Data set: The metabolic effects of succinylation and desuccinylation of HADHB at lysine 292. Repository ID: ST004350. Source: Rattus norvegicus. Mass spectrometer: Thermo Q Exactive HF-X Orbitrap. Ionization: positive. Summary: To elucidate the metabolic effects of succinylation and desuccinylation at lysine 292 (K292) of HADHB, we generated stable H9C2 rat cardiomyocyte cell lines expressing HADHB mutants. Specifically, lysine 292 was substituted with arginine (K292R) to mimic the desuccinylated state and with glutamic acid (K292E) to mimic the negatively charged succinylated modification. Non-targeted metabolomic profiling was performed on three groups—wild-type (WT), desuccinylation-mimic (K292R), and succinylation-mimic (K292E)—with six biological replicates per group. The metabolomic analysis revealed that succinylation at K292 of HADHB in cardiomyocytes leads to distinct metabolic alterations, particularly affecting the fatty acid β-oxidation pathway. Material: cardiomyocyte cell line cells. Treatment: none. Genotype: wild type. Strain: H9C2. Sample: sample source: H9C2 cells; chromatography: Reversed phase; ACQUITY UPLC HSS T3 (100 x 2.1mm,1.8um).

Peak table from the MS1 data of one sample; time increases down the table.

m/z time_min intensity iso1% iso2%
83.055 4.74 9.2e5 - -
281.138 4.75 2.2e6 - -
462.227 4.75 9.5e5 - -
147.080 4.75 9.4e5 - -
186.149 4.75 8.3e5 - -
793.399 4.76 1.7e6 - -
356.190 4.76 1.6e6 - -
123.050 4.76 1.0e6 - -
169.086 4.77 1.7e6 - -
242.175 4.79 1.4e6 - -
354.138 4.79 1.0e6 - -
659.826 4.79 9.3e5 - -
310.114 4.79 8.6e5 - -
286.093 4.80 1.8e6 - -
133.101 4.80 1.4e6 - -
207.138 4.80 8.5e5 - -
230.175 4.81 8.6e6 15 -
212.165 4.81 6.6e6 - -
312.123 4.81 2.8e6 - -
252.156 4.81 1.9e6 - -
184.169 4.81 1.7e6 - -
452.185 4.81 1.0e6 - -
80.050 4.82 8.5e6 - -
261.126 4.82 3.6e6 - -
157.122 4.82 1.6e6 - -
287.048 4.82 1.1e6 - -
95.050 4.84 2.1e6 - -
175.096 4.84 8.3e5 - -
141.091 4.85 2.6e6 - -
616.235 4.85 2.3e6 - -
389.113 4.85 1.7e6 - -
221.115 4.85 1.3e6 - -
180.045 4.85 1.1e6 - -
106.066 4.86 8.3e5 - -
244.190 4.87 1.0e6 - -
297.137 4.89 1.8e6 32 -
364.121 4.89 1.5e6 - -
113.096 4.89 1.1e6 - -
612.182 4.89 1.0e6 - -
225.148 4.89 8.5e5 - -
191.143 4.90 1.3e6 - -
249.147 4.90 1.3e6 - -
611.183 4.90 1.1e6 - -
227.164 4.90 8.3e5 - -
139.018 4.91 6.1e6 - -
200.164 4.91 2.2e6 - -
239.199 4.91 9.7e5 - -
145.065 4.91 9.0e5 - -
257.222 4.92 5.9e6 - -
198.186 4.92 4.1e6 - -
238.177 4.92 2.7e6 - -
181.158 4.92 1.9e6 - -
83.065 4.92 1.6e6 - -
240.196 4.92 1.5e6 - -
558.249 4.94 4.9e6 33 -
163.148 4.94 1.3e6 - -
222.185 4.95 1.0e6 - -
576.296 4.95 8.4e5 - -
340.158 4.96 6.7e6 - -
180.102 4.96 2.9e6 - -
466.200 4.96 1.8e6 - -
714.557 4.96 9.2e5 - -
335.278 4.96 9.2e5 - -
133.033 4.96 8.4e5 - -
209.132 4.97 5.0e6 20 -
332.189 4.97 4.6e6 21 -
237.184 4.97 1.8e6 - -
111.541 4.97 1.1e6 - -
211.170 4.97 9.0e5 - -
226.159 4.97 8.8e5 - -
202.216 4.99 3.0e6 - -
197.153 4.99 1.7e6 - -
546.192 4.99 1.3e6 - -
253.143 4.99 9.6e5 - -
159.117 5.00 5.6e6 - -
117.070 5.00 1.1e6 - -
361.178 5.00 1.1e6 - -
284.972 5.00 9.6e5 - -
252.105 5.01 4.2e6 - -
153.127 5.01 2.3e6 - -
199.133 5.01 1.3e6 - -
396.146 5.01 1.2e6 - -
258.170 5.03 1.7e6 - -
241.178 5.03 1.3e6 - -
171.138 5.03 9.7e5 - -
729.394 5.03 9.4e5 116 -
263.126 5.03 9.3e5 - -
221.115 5.03 9.1e5 - -
215.983 5.03 8.4e5 - -
290.269 5.04 3.4e6 22 -
714.639 5.04 9.2e5 - -
101.060 5.05 1.0e7 - -
241.104 5.05 9.3e6 - -
262.237 5.05 4.1e6 - -
236.149 5.05 3.4e6 - -
193.123 5.05 1.7e6 - -
588.257 5.05 1.6e6 - -
202.970 5.05 1.1e6 - -
526.313 5.05 9.4e5 - -
228.159 5.05 8.3e5 - -
207.138 5.05 8.3e5 - -
145.065 5.06 6.0e6 - -
163.075 5.06 5.1e6 - -
135.081 5.06 2.0e6 - -
104.031 5.06 9.4e5 - -
359.237 5.07 5.5e6 21 -
318.174 5.07 3.7e6 - -
167.993 5.07 3.1e6 - -
229.144 5.07 1.8e6 - -
183.988 5.07 1.7e6 - -
280.135 5.07 9.8e5 - -
901.464 5.07 9.4e5 - -
83.066 5.09 1.5e6 - -
83.067 5.09 1.1e6 - -
141.127 5.09 8.7e5 - -
492.237 5.10 2.6e6 - -
219.122 5.10 1.5e6 - -
901.219 5.10 1.5e6 - -
242.108 5.10 1.1e6 - -
93.070 5.10 9.8e5 - -
236.957 5.10 9.6e5 - -
133.033 5.10 9.5e5 - -
388.226 5.11 9.1e6 22 -
526.255 5.11 4.2e6 29 -
119.086 5.11 3.7e6 - -
636.277 5.11 2.4e6 - -
269.157 5.11 2.1e6 - -
347.164 5.11 1.6e6 - -
146.980 5.11 8.9e5 - -
411.263 5.13 1.4e6 - -
274.092 5.13 8.5e5 - -
295.111 5.14 4.2e6 - -
352.122 5.14 1.3e6 - -
570.284 5.14 1.1e6 - -
546.281 5.14 9.6e5 - -
221.154 5.15 9.5e6 16 -
109.102 5.15 6.8e6 - -
300.290 5.15 4.6e6 20 -
206.136 5.15 2.6e6 - -
466.200 5.15 2.0e6 - -
313.123 5.15 1.1e6 - -
203.143 5.15 9.3e5 - -
219.174 5.16 3.0e6 - -
105.111 5.16 2.2e6 - -
572.211 5.16 1.8e6 - -
161.132 5.16 1.0e6 - -
684.208 5.16 9.5e5 - -
263.122 5.16 9.4e5 - -
602.311 5.16 9.1e5 - -
498.282 5.16 8.6e5 - -
102.536 5.17 3.1e6 - -
237.149 5.17 2.6e6 - -
277.142 5.17 2.0e6 - -
255.158 5.17 1.6e6 - -
510.194 5.17 1.6e6 - -
219.138 5.17 1.5e6 - -
786.594 5.17 1.3e6 - -
294.188 5.17 1.2e6 - -
444.259 5.17 1.1e6 - -
164.067 5.17 1.0e6 - -
111.044 5.17 9.2e5 - -
101.071 5.17 8.3e5 - -
180.175 5.19 1.1e7 - -
163.148 5.19 4.6e6 - -
245.174 5.19 3.9e6 - -
181.159 5.19 3.7e6 - -
209.153 5.19 3.0e6 - -
227.165 5.19 2.5e6 - -
138.128 5.19 2.5e6 - -
208.169 5.19 2.4e6 - -
124.112 5.19 2.2e6 - -
341.099 5.19 2.2e6 - -
705.590 5.19 1.8e6 - -
173.133 5.19 1.6e6 - -
191.143 5.19 1.5e6 - -
182.599 5.19 1.3e6 - -
183.102 5.19 1.3e6 - -
95.061 5.19 1.3e6 - -
120.966 5.19 1.2e6 - -
83.055 5.19 1.0e6 - -
326.178 5.19 9.7e5 - -
303.160 5.19 9.5e5 - -
341.306 5.19 9.0e5 - -
123.081 5.20 8.1e6 - -
338.143 5.20 4.6e6 19 -
337.190 5.20 3.4e6 31 -
381.147 5.20 3.3e6 - -
188.107 5.20 2.7e6 - -
174.092 5.20 2.5e6 - -
295.021 5.20 2.0e6 - -
239.164 5.20 1.5e6 - -
750.546 5.20 1.2e6 - -
223.170 5.20 9.6e5 - -
215.127 5.20 9.2e5 - -
149.132 5.22 1.3e6 - -
281.139 5.22 1.1e6 - -
464.315 5.22 9.2e5 - -
253.180 5.22 9.1e5 - -
120.102 5.22 8.9e5 - -
80.050 5.24 8.8e6 - -
